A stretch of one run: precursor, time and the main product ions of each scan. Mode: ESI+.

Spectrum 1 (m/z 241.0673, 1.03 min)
#m/z,RelativeIntensity
162.9726,100
180.9836,13
164.9692,12
200.0409,9
139.9768,9
206.9156,9
239.1598,8
221.1525,8
225.1835,8
160.9587,7
164.9442,7
213.1737,7
214.0753,6
150.9502,6
198.9391,6
193.8554,6
193.1163,6
163.9720,6
182.9852,6
198.9921,6

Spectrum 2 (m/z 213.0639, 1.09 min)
#m/z,RelativeIntensity
137.0000,100
146.0052,46
176.0066,28
97.9923,21
106.9986,20
138.0067,8
107.9935,8
116.0035,7
116.9989,7
124.9987,6
197.0377,6
127.0513,5
142.0728,5
134.9768,5
128.0424,5
154.0265,5
166.9564,5
97.0987,5
98.9903,5
105.0680,5
154.9962,5
180.9449,5

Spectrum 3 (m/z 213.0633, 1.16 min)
#m/z,RelativeIntensity
137.0001,100
176.0093,45
146.0065,41
97.9931,27
106.9972,26
137.9980,22
116.0040,18
99.0418,16
127.0354,15
147.0058,14
125.0095,11
135.0516,10
131.0889,10
90.9861,9
177.0060,8
102.9856,7
126.0038,7
185.1340,7
134.9769,7

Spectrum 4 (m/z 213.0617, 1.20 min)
#m/z,RelativeIntensity
137.0004,100
146.0052,47
106.9995,25
176.0059,15
97.9943,14
177.0094,9
129.9883,8
137.9991,8
137.0561,8
98.0126,7
98.9902,7
127.0373,7
155.0307,7
125.9835,7
125.0094,6
99.0397,6
201.0578,6
116.0023,6
162.9718,6
100.0602,5
175.0485,5

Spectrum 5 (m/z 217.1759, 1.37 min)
#m/z,RelativeIntensity
137.0005,100
146.0058,76
137.9990,54
106.9980,41
116.0033,24
176.0066,24
138.9971,21
140.9950,18
97.9919,17
196.9511,13
146.9994,12
150.0005,11
178.9459,11
89.9753,9
196.0390,9
177.0039,9
177.9965,8
112.0522,8
140.0061,8
138.1837,8
132.9385,8
117.0021,7

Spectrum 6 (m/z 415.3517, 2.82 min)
#m/z,RelativeIntensity
219.0990,100
237.1115,14
220.1013,12
166.0504,11
340.1512,10
413.1156,10
133.0700,10
220.0471,10
312.0921,9
324.1087,9
163.2062,9
214.0811,9
301.1099,9
399.9799,9
173.0827,8
108.9945,8
197.1178,8
213.0953,8
345.0609,8
115.0406,8
295.0667,8
168.0927,8

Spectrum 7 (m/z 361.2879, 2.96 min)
#m/z,RelativeIntensity
317.1378,100
301.1427,66
141.0934,65
359.1301,64
308.3006,63
303.1062,59
107.0472,55
359.1880,54
179.0788,53
194.0998,53
299.0980,53
88.1116,52
248.0769,52
135.0833,51
292.0602,51
302.1438,51
187.0892,50
192.0840,50
225.1660,50
274.1167,50
298.1516,50
207.0637,49

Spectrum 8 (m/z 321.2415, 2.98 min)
#m/z,RelativeIntensity
162.9709,100
240.9876,29
180.9834,25
163.9746,19
242.9777,14
153.0583,14
241.9904,13
111.0821,13
278.8615,13
165.0395,11
184.0343,11
204.0721,11
151.0732,11
197.0440,11
199.0239,11
243.1216,11
98.9853,11
145.0204,10
246.1187,10
290.1284,10
191.0688,10
217.2024,10

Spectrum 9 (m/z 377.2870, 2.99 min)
#m/z,RelativeIntensity
315.1179,100
375.2101,17
375.2569,17
331.1150,16
316.1236,15
299.0788,15
329.2085,14
336.0870,12
143.0908,11
159.1143,11
109.0405,11
359.1797,11
317.0963,11
139.1103,10
232.0681,10
360.1798,10
123.0801,10
130.9418,10
224.1551,10
289.0045,10
155.1037,10
172.1107,10

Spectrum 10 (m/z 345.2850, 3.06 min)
#m/z,RelativeIntensity
267.1178,100
193.0516,80
315.1674,77
343.1843,76
195.9517,73
310.1885,73
162.9711,72
189.0962,72
259.1277,72
239.0753,70
134.9785,69
233.0463,69
250.1386,69
193.1539,68
160.1182,66
181.1261,66
189.1253,66
227.1603,66
249.2079,66
267.0221,66
309.1555,66
293.1544,65

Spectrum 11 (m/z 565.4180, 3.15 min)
#m/z,RelativeIntensity
407.1305,100
505.2015,68
506.2074,35
381.1143,29
345.1667,28
419.1676,19
421.1481,16
563.2264,15
196.1386,14
233.1134,13
208.1358,13
446.6559,13
195.1088,12
267.1004,12
122.0300,12
460.6890,12
493.2437,12
373.0405,12
260.1412,11
323.1629,11
179.0887,11
290.8018,11

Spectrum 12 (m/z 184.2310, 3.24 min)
#m/z,RelativeIntensity
149.0923,100
159.0050,70
142.1221,65
144.9879,64
113.1118,61
141.9561,60
125.9855,58
112.1130,57
128.0915,57
173.0110,57
97.0318,55
169.1227,52
121.1020,51
131.0862,51
97.9671,50
122.0279,50
174.9533,50
160.9480,49
168.9467,49
182.1536,46
123.0015,44
115.9805,43

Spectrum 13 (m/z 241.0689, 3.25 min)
#m/z,RelativeIntensity
162.9723,100
180.9809,17
203.1042,16
164.9685,10
223.1292,10
153.1310,8
221.0838,8
99.0435,8
203.0772,8
207.1382,8
181.0569,7
179.0223,7
179.0676,7
184.9846,7
163.1265,7
134.9811,7
166.0214,7
221.1133,7
169.0478,6
175.0877,6
181.1182,6
197.0038,6

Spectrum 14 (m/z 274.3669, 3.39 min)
#m/z,RelativeIntensity
231.1752,100
91.0503,68
203.1026,57
145.0997,53
194.9910,52
247.1006,49
145.0622,46
151.0009,46
143.0369,44
139.0056,44
171.0795,44
227.1339,44
180.0808,43
157.0562,42
182.9467,42
227.0636,42
104.0685,41
237.1781,41
161.0981,40
195.0311,40
221.0895,40
108.9539,39

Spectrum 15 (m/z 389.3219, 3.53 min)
#m/z,RelativeIntensity
191.0682,100
245.1150,60
231.0966,49
343.1522,35
205.0827,32
285.1465,20
150.0639,18
387.1761,16
118.0383,15
206.0900,15
190.0971,14
208.0725,14
219.1015,14
277.1450,14
175.0718,13
284.1410,13
214.9905,12
356.1569,12
308.9726,11
247.0892,11
225.1266,11
166.0797,10

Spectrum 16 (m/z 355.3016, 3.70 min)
#m/z,RelativeIntensity
281.1700,100
276.1174,91
261.1196,81
258.1153,80
185.1340,78
203.0383,76
277.2229,74
187.0723,73
253.0697,72
283.1184,70
338.1942,70
293.0888,69
297.1020,69
295.0339,66
111.0787,65
145.1009,65
331.1233,65
221.1164,64
289.1755,64
295.1604,64
131.0511,62
175.1435,62

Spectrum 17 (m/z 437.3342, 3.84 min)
#m/z,RelativeIntensity
435.2325,100
233.1147,90
348.1564,48
135.0412,46
292.1321,46
165.0549,45
316.2096,45
178.0761,44
277.1068,44
119.0501,42
310.1841,42
410.6754,42
200.9763,41
203.1317,41
134.9834,41
263.0878,40
421.1435,40
265.0636,38
261.1130,38
306.1437,38
347.0425,38
195.0374,37

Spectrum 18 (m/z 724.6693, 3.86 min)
#m/z,RelativeIntensity
437.1931,100
438.1958,24
439.2010,14
722.9480,5
375.2105,5
338.1815,4
346.1839,4
324.1892,4
389.1918,4

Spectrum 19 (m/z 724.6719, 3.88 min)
#m/z,RelativeIntensity
437.1944,100
438.1955,29
324.1896,14
439.2043,11
325.1927,11
155.1101,9
196.1620,9
219.1333,8
391.1615,8
395.4315,8
461.0996,8
191.0700,7
712.9910,7
372.0185,7
531.1262,7
133.1013,7
179.0682,7
109.1015,7
313.1706,7
337.3005,7
336.9059,7
173.0562,6

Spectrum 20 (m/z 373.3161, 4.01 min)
#m/z,RelativeIntensity
340.2477,100
325.1376,73
371.1876,44
179.0645,37
357.2005,36
193.0810,33
231.0968,31
245.1117,27
359.2191,26
295.0615,25
224.0536,25
119.0459,24
202.0868,24
225.0884,24
329.1699,24
301.3637,23
99.0236,23
293.1913,22
188.0781,22
214.9186,21
227.2221,21
257.0392,21

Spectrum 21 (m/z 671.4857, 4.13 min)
#m/z,RelativeIntensity
525.2462,100
584.2613,98
535.2349,51
553.2449,48
569.2338,40
539.2570,35
585.2640,33
114.0574,30
555.2476,30
668.4218,30
163.1164,29
227.0625,28
598.2366,28
521.2516,28
229.0850,27
446.5332,26
173.0531,25
382.2893,25
401.2249,24
585.3564,24
597.2455,24
669.2427,24

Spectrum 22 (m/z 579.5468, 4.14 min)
#m/z,RelativeIntensity
547.3341,100
505.3252,57
548.3537,45
346.2242,43
336.9818,40
406.2931,40
577.2671,40
109.0575,39
514.8248,39
192.1079,38
418.2097,36
281.8469,35
325.1246,35
173.1264,34
220.9363,33
265.0341,33
168.0661,32
255.1469,32
173.0767,32
262.0750,32
375.0597,32
263.0939,31

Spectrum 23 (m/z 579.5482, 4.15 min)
#m/z,RelativeIntensity
547.3307,100
577.2568,71
562.3594,59
412.2656,57
547.3894,56
351.2614,53
391.1873,52
548.3365,52
406.2969,48
237.1509,46
529.3216,46
144.1096,44
429.7801,44
564.3891,44
192.1848,42
256.1933,42
464.2938,42
563.3380,42
133.0594,41
181.0996,41
133.0984,40
195.1062,40

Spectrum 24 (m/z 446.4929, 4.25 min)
#m/z,RelativeIntensity
236.1480,100
237.1534,39
428.3360,36
238.1502,13
167.0684,9
157.0830,9
232.1057,9
429.3347,9
305.1212,9
444.2507,9
274.0989,9
205.1862,8
93.0657,8
243.9461,8
320.0444,8
337.2360,8
361.6721,8
431.1961,8
203.1447,8
426.1498,8
433.6530,8
444.2927,8

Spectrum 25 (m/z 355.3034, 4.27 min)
#m/z,RelativeIntensity
151.1079,100
140.1427,97
139.1316,89
234.0419,86
311.1643,81
207.1090,66
117.0688,62
332.0429,61
258.2798,60
295.0832,60
119.0885,59
233.0161,59
235.0497,58
353.1938,58
121.0619,57
257.9122,56
327.1478,56
195.1252,54
206.0337,54
277.0820,53
301.1577,53
101.9732,52

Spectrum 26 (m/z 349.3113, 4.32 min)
#m/z,RelativeIntensity
163.1103,100
274.0930,97
317.2147,95
177.0843,87
169.0985,77
263.1439,77
186.1520,74
347.1738,73
182.0776,72
101.0288,71
199.1152,71
231.0908,69
169.1270,68
182.0973,68
144.0588,67
128.0613,65
213.1605,65
111.0421,64
159.0467,64
161.0658,64
258.1131,64
290.9442,64

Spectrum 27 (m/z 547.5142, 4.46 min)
#m/z,RelativeIntensity
432.2723,100
433.2739,40
388.2780,20
201.0880,9
329.0639,9
400.2452,9
469.1387,9
401.9967,9
526.2358,8
180.9866,8
150.1042,8
386.9315,8
378.9914,7
464.1480,7
321.0523,7
432.3729,7
499.2253,7
195.0390,7
287.0240,7
145.1023,7
235.0679,7
311.0836,7

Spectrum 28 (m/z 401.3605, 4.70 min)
#m/z,RelativeIntensity
219.0985,100
399.2114,51
229.1196,45
369.1998,29
315.1928,29
248.9160,26
383.2138,26
220.1009,25
183.1103,24
247.1735,23
357.2153,21
150.0651,19
205.1206,19
275.1640,19
382.2601,19
239.2416,19
245.1234,19
299.1202,19
109.1029,18
233.1116,18
247.1046,18
261.1113,18

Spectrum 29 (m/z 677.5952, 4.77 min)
#m/z,RelativeIntensity
515.3152,100
516.3192,20
518.3287,16
634.6876,14
378.4175,13
513.1296,13
674.3673,13
194.1503,12
228.0546,12
549.2274,11
589.2540,11
145.0972,11
105.0707,11
434.9668,11
675.8563,11
144.1089,11
313.2699,11
331.1132,11
449.2086,11
460.0107,11
504.4041,11
227.0730,11

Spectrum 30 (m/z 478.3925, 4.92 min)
#m/z,RelativeIntensity
307.1527,100
320.0780,92
363.1397,92
401.2124,90
411.1650,90
276.0478,88
476.3506,88
140.9652,86
165.0263,86
296.0496,86
390.6645,85
405.1723,83
369.1405,81
385.1631,81
242.0276,80
367.0293,80
104.1138,78
436.0280,78
187.1080,76
232.0800,76
271.0419,76
308.2837,76

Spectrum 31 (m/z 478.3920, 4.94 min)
#m/z,RelativeIntensity
211.0648,100
229.0709,59
325.1668,52
476.3188,52
277.1172,50
415.2366,48
412.1727,47
289.1844,45
374.1590,44
410.1673,43
352.9441,42
163.1149,41
418.2020,41
463.8460,40
189.0405,40
392.1559,40
379.9085,39
441.3512,39
131.0849,38
221.0823,38
289.0794,38
424.9024,38

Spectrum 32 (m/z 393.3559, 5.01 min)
#m/z,RelativeIntensity
235.1300,100
236.1311,30
357.1981,17
156.0324,16
325.1715,14
391.2507,12
307.1529,11
187.1408,11
156.1135,10
245.1584,10
273.1530,10
306.1667,10
307.0587,10
295.9162,10
369.1484,9
188.0430,9
293.9922,9
303.1969,9
189.0895,9
191.1061,9
305.1022,9
241.1185,9

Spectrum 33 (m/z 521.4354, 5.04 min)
#m/z,RelativeIntensity
264.1579,100
204.0995,49
258.1153,42
259.1123,33
216.1018,31
280.0916,30
461.1668,28
134.0555,25
293.1094,23
253.0573,22
392.8234,22
177.1142,22
310.0826,21
315.1173,21
321.0226,21
481.2474,21
173.0986,20
140.0644,19
346.1061,19
159.0814,19
180.0607,19
282.1383,19

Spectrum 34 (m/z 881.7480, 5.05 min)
#m/z,RelativeIntensity
595.2429,100
601.2635,38
596.2458,28
217.1176,16
369.2252,14
879.4370,13
597.2579,13
614.2651,12
387.2390,11
505.1762,10
189.0787,10
343.1398,10
445.1844,10
327.1530,10
593.4066,10
285.0941,10
370.2277,9
387.1254,9
222.9591,9
282.9755,9
411.1752,9
244.9468,9

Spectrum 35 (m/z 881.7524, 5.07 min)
#m/z,RelativeIntensity
595.2437,100
601.2615,36
596.2490,31
521.2613,22
597.2479,21
246.9568,15
577.2315,15
291.1846,13
325.1649,13
613.2482,13
513.3451,12
311.1667,12
209.1034,12
708.7865,11
264.9668,11
522.2745,11
225.1127,11
218.1218,11
331.0800,10
591.2061,10
391.2123,10
343.1954,10

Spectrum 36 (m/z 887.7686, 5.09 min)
#m/z,RelativeIntensity
601.2639,100
602.2637,59
595.2350,17
598.2496,13
597.2463,12
599.2402,11
229.0681,9
304.9847,8
479.2465,8
316.1288,8
604.2744,8
415.2127,8
833.4527,8
309.1972,8
491.2615,8
603.2667,8
311.1422,7
604.3099,7
141.0696,7
363.0801,7
169.1293,7
311.2089,7

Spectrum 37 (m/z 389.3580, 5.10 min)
#m/z,RelativeIntensity
309.2029,100
207.0981,45
208.0990,18
310.2047,17
369.1851,11
235.1315,10
260.1341,10
347.1803,9
233.1196,9
271.1631,8
202.1328,7
387.2486,7
191.1120,7
249.1256,7
239.1671,6
359.2161,6
211.0705,6
237.1096,6
293.1336,6
305.1759,6
320.1609,6
235.1648,6

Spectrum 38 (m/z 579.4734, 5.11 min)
#m/z,RelativeIntensity
353.2672,100
293.2014,22
230.9919,18
354.2661,18
362.2655,15
432.7158,15
430.1696,14
249.0107,14
374.6871,13
353.3260,13
212.9830,12
355.2775,12
425.2066,12
422.8709,12
395.2797,12
576.3168,12
297.1438,11
94.9078,11
142.0641,11
454.7036,11
532.2084,11
147.0114,11

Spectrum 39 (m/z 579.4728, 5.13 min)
#m/z,RelativeIntensity
353.2659,100
354.2666,26
532.4055,18
205.1656,17
345.0671,17
494.7077,16
185.0970,15
355.2861,15
469.0811,15
295.1985,14
239.1332,14
314.2740,13
422.7234,13
236.0292,13
203.0646,13
170.0648,13
309.2007,13
189.1283,12
392.6819,12
482.3400,12
453.7957,12
535.3205,12

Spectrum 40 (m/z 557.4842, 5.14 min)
#m/z,RelativeIntensity
313.2734,100
331.2839,64
239.2356,42
332.2861,35
314.2735,22
257.2450,12
465.2485,11
392.1734,10
96.0881,10
165.1623,9
223.0990,8
300.9841,8
442.8008,8
109.0995,7
351.1858,7
137.1292,7
95.0855,7
210.1147,7
236.1475,7
388.1563,7
555.3105,7
293.1847,7

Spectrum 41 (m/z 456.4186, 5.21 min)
#m/z,RelativeIntensity
424.2202,100
332.0215,89
194.9406,83
425.2256,82
162.9724,78
261.1453,74
402.6930,72
244.0536,70
266.1924,70
243.0970,68
439.7134,68
454.2993,68
182.0339,67
401.1491,67
119.0987,65
355.1511,63
185.0912,62
453.2692,62
364.2290,58
426.2147,58
134.1071,55
169.0150,55

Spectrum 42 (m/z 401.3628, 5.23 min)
#m/z,RelativeIntensity
315.1561,100
219.0971,77
269.1539,70
355.1919,56
179.0667,53
353.2095,45
220.1028,37
286.1524,35
274.1541,34
275.1225,30
193.0811,28
363.2124,28
399.2132,28
384.2350,28
316.1593,27
356.1927,27
237.2289,26
278.1252,26
383.2168,26
201.1181,26
207.0938,26
234.1373,24

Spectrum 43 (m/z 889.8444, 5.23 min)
#m/z,RelativeIntensity
499.2719,100
107.0872,30
469.2228,25
887.4283,19
116.9263,18
500.2746,18
55.0677,17
363.1328,17
187.1029,15
523.2888,15
247.1662,15
633.8441,15
691.3431,15
345.0298,15
410.2035,15
139.0700,14
481.1516,14
671.3149,14
885.5840,14
376.2134,13
401.1655,13
512.2227,13

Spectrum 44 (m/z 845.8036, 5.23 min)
#m/z,RelativeIntensity
499.2785,100
671.3149,66
207.1396,63
221.1148,61
521.2469,61
681.0482,60
171.1146,57
459.1649,57
153.0532,55
394.4620,55
414.2437,55
435.3310,55
705.4048,55
211.0558,54
349.1969,54
787.5123,52
358.1408,51
475.1381,51
649.8249,51
226.0989,50
472.2321,50
622.8304,50

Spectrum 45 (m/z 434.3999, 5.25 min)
#m/z,RelativeIntensity
264.1312,100
305.1285,69
399.1833,57
214.1431,50
357.1864,49
431.7389,49
144.0752,46
398.1621,46
267.0669,45
367.6975,45
215.0701,44
306.1672,44
389.2468,44
229.0710,44
282.1319,44
169.0101,43
294.1393,43
356.1875,43
173.0830,42
263.1304,42
264.1708,42
416.2470,42

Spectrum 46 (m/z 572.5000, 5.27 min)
#m/z,RelativeIntensity
313.1525,100
282.1081,37
221.0902,37
150.0488,34
368.1542,33
222.0962,32
314.1567,32
254.1487,28
325.1883,28
255.1450,27
443.2295,24
453.8849,20
149.0208,19
226.9588,19
409.1407,19
478.5673,19
358.2053,18
236.1332,17
241.0542,17
263.0854,17
311.1726,17
390.1782,17

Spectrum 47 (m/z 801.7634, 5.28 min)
#m/z,RelativeIntensity
149.0572,100
190.0352,96
275.0082,96
417.2315,96
616.9949,96
401.2259,94
190.1367,92
788.8989,91
463.2896,89
792.5696,89
469.1158,87
187.1114,85
187.1440,85
348.1458,85
335.0678,83
767.3068,83
343.1477,79
173.0780,77
175.0549,77
253.1084,77
353.1165,77
512.1604,77

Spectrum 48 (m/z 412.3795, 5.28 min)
#m/z,RelativeIntensity
333.2003,100
409.7348,64
268.1577,64
245.1140,63
310.2864,48
121.0221,47
409.2454,45
128.9590,44
134.0775,44
141.0744,44
270.0870,44
333.1037,42
285.1887,42
311.1388,42
357.1837,42
134.1097,40
225.1248,40
258.0904,40
322.6654,40
239.1794,38
183.1167,37
207.1113,37

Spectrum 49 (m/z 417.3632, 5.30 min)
#m/z,RelativeIntensity
219.0988,100
259.1312,77
371.1817,75
372.1863,29
220.1017,20
245.1156,18
199.0738,15
313.1767,15
260.1350,13
285.1442,11
383.2188,10
179.0679,9
234.1209,9
175.0729,8
167.0651,7
205.0821,7
246.1163,7
207.1035,7
330.1849,6
187.0688,5
215.0993,5
353.1748,5

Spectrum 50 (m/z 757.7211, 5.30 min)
#m/z,RelativeIntensity
417.2446,100
357.8704,85
454.1268,84
528.8626,84
712.7663,82
339.1820,80
234.1956,79
301.1397,79
577.3015,79
755.7315,79
200.0729,77
729.4220,77
380.3049,75
488.1046,75
345.1699,74
405.1218,74
443.1556,74
475.2171,74
421.1868,72
289.1545,70
350.8841,70
391.2045,70

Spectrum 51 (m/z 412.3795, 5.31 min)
#m/z,RelativeIntensity
185.1053,100
143.0906,68
185.1324,57
197.1367,53
316.1963,52
245.1167,52
410.2405,49
169.0397,48
181.0799,46
247.0916,46
373.1788,45
129.0788,44
147.1200,44
147.0476,43
333.2100,43
152.1072,41
181.1040,41
292.1399,41
232.9760,40
271.0888,40
293.1373,40
409.7328,39

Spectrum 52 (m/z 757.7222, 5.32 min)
#m/z,RelativeIntensity
417.2205,100
753.5142,37
393.2274,36
737.4929,34
754.5199,33
755.3557,33
49.9825,31
253.0704,30
346.6622,29
696.3077,28
727.0856,27
193.1560,26
385.2802,26
185.0943,25
241.1994,25
337.1911,24
109.0629,24
295.1199,24
564.2324,24
173.0780,23
201.0761,23
315.0789,23

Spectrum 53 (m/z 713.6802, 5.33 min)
#m/z,RelativeIntensity
236.1485,100
608.3555,100
588.2490,96
121.1031,95
561.7772,86
636.4778,84
221.1654,82
710.5363,81
104.1080,79
337.2094,79
361.2321,79
456.2110,79
206.0901,77
534.8604,77
166.0996,75
314.0801,75
602.2798,75
669.9811,75
105.0726,74
426.2699,74
564.6957,72
197.0975,70

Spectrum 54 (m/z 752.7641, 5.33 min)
#m/z,RelativeIntensity
149.0930,100
277.2136,77
359.2182,58
302.9760,57
121.0724,56
194.0614,56
402.6820,56
593.2548,56
285.1080,54
508.1287,54
152.0654,53
539.2736,53
245.1216,52
499.2726,52
278.2217,51
227.1027,50
202.1497,49
274.9949,48
293.1848,48
505.2217,48
357.1966,47
381.3181,47

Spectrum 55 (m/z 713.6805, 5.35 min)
#m/z,RelativeIntensity
403.2292,100
710.5012,79
461.2103,78
159.1218,71
327.0949,70
349.2903,66
156.0393,65
449.1659,64
526.7136,64
132.1009,63
475.8547,60
677.5896,60
710.3294,60
321.2014,59
543.6030,59
331.1743,58
429.2579,58
214.1109,57
335.2208,57
364.2109,57
419.2245,57
217.0681,56

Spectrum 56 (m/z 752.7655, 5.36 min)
#m/z,RelativeIntensity
417.2240,100
227.1006,58
401.2267,55
205.1228,51
363.2134,50
399.2071,47
359.2228,44
750.4187,42
374.1979,38
735.5126,38
261.0784,36
234.1899,36
133.0852,34
192.1037,34
187.0717,33
193.1145,33
428.2690,33
245.1278,32
277.2151,32
321.0446,32
331.1888,32
619.4588,32

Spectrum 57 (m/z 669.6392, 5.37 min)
#m/z,RelativeIntensity
667.2426,100
666.3599,48
193.0841,48
251.1052,44
278.1023,44
576.2164,43
580.2688,42
215.0907,41
264.9705,41
431.1565,40
577.1837,40
654.2908,40
196.1405,39
593.2827,39
199.0945,38
310.1217,38
536.2051,38
396.2430,37
456.1813,37
393.2304,36
421.1498,36
524.9888,36

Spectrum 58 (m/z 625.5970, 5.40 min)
#m/z,RelativeIntensity
128.9500,100
171.0681,88
161.1313,86
277.0713,86
623.8400,85
200.0954,80
265.0840,80
289.2153,80
441.1763,80
623.3779,80
384.2577,76
433.0387,76
149.1374,75
154.9327,75
299.1352,75
495.3411,75
622.3796,73
341.2116,71
378.7270,71
209.0921,69
576.2261,69
304.1688,68

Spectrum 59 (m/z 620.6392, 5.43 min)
#m/z,RelativeIntensity
603.4070,100
234.1926,61
604.4133,60
233.1910,58
345.1267,46
408.0269,45
418.6995,45
223.1528,44
507.1070,44
259.1146,43
106.8878,42
249.1479,42
165.0960,40
259.1979,39
271.1490,39
287.1481,39
197.0446,37
255.1166,37
530.3237,37
177.1094,36
457.0917,36
561.3203,36

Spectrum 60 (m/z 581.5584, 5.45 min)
#m/z,RelativeIntensity
197.1286,100
469.2401,91
199.0920,72
228.0517,72
321.1129,69
373.2100,69
189.9999,68
373.1754,66
227.0791,65
227.1293,62
510.2941,62
574.3210,62
140.1426,59
141.0912,59
257.0497,59
343.1078,59
579.2259,59
91.0513,58
226.9382,58
339.2924,58
403.1221,58
577.5987,58

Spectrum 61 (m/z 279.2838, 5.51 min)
#m/z,RelativeIntensity
277.1479,100
145.1019,43
193.0593,29
95.0843,28
147.0283,28
277.1939,27
147.0886,26
217.0858,26
169.0977,25
101.0627,24
125.0436,24
189.0190,24
247.0822,24
152.0679,24
166.0613,23
213.1109,23
161.1010,22
103.0590,22
173.1278,22
132.0895,21
219.1077,21
243.0481,21

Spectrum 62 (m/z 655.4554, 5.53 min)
#m/z,RelativeIntensity
568.2285,100
539.2252,71
569.2255,53
553.2162,48
523.2065,48
542.2448,44
540.2299,42
541.2508,38
518.1948,36
556.2399,33
355.1576,33
515.1986,29
369.1342,28
446.1769,28
595.2103,28
438.1914,27
482.2372,27
554.2209,27
432.2069,26
640.2223,26
243.1443,25
519.3914,24

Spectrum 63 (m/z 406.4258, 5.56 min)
#m/z,RelativeIntensity
317.1373,100
205.0831,82
259.1381,39
371.2166,30
305.0931,21
192.0820,21
245.1606,21
205.1147,20
235.1043,19
177.0910,19
219.9335,19
223.1263,18
311.1288,18
403.2411,18
229.0806,18
298.0986,18
189.0247,17
163.0036,16
237.0458,16
270.8795,16
262.2345,16
329.1176,16

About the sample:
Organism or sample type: Cyanobacteria
MS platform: maXis
Preparation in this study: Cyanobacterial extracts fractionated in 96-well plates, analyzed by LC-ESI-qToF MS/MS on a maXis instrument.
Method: LC-ESI-qToF MS/MS, maXis
Project: Cyanobacteria
Accession: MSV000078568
